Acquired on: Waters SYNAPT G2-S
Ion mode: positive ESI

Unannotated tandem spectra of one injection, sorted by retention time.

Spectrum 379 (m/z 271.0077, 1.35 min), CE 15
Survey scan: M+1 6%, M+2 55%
strong (>30%): 132.982 166.970 168.966
medium (5-30%): 71.059 88.020 122.079 132.904 134.976 140.977 159.113 175.082 187.975 191.958 237.023

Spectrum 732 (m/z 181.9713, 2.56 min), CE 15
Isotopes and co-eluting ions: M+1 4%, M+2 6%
strong (>30%): 88.003 170.925
medium (5-30%): 60.932 107.962 178.053

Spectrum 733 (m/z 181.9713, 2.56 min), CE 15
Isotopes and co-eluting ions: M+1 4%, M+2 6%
strong (>30%): 53.042 100.895 100.955 130.176

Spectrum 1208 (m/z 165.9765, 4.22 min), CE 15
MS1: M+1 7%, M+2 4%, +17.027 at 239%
strong (>30%): 74.548 102.033

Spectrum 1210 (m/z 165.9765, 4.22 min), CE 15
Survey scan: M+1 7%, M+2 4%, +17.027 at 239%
strong (>30%): 132.998 138.966

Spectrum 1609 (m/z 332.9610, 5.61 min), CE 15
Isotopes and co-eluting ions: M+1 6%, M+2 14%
strong (>30%): 166.984
medium (5-30%): 101.949 139.972 167.988 332.960
weak (<5%): 158.848 165.975 167.979 211.963 231.143 253.263 284.340 306.150 323.976

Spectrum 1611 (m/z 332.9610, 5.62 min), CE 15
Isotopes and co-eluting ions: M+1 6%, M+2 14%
strong (>30%): 166.984
medium (5-30%): 139.975 165.974 168.980 332.958
weak (<5%): 88.049 108.087 109.008 167.990 169.981 199.943 253.887 259.014 329.106

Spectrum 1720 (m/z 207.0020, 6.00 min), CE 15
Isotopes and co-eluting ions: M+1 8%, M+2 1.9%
strong (>30%): 165.976 167.976
medium (5-30%): 63.023 94.964 94.993 102.033 108.002 109.996 122.003 138.964 138.968 159.143 166.158 166.978

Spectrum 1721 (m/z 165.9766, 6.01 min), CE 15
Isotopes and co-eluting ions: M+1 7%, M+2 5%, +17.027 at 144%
strong (>30%): 56.979 89.202 122.003

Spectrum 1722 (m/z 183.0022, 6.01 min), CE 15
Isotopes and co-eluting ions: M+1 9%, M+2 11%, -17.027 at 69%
strong (>30%): 122.006 165.977 166.979
medium (5-30%): 78.033 94.994 102.033 108.002 119.988 122.000 123.011 138.968 164.041 167.970 167.983

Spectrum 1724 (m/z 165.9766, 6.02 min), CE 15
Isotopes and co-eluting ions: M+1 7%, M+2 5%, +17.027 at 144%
strong (>30%): 94.992 96.000 107.084 109.996 132.997 148.084 152.063 165.975

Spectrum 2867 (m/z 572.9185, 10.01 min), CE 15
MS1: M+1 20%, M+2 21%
strong (>30%): 88.021 318.921
medium (5-30%): 172.041 186.147 219.839 314.773 316.926 317.926 319.927 320.915 330.994 482.173 526.030 565.160
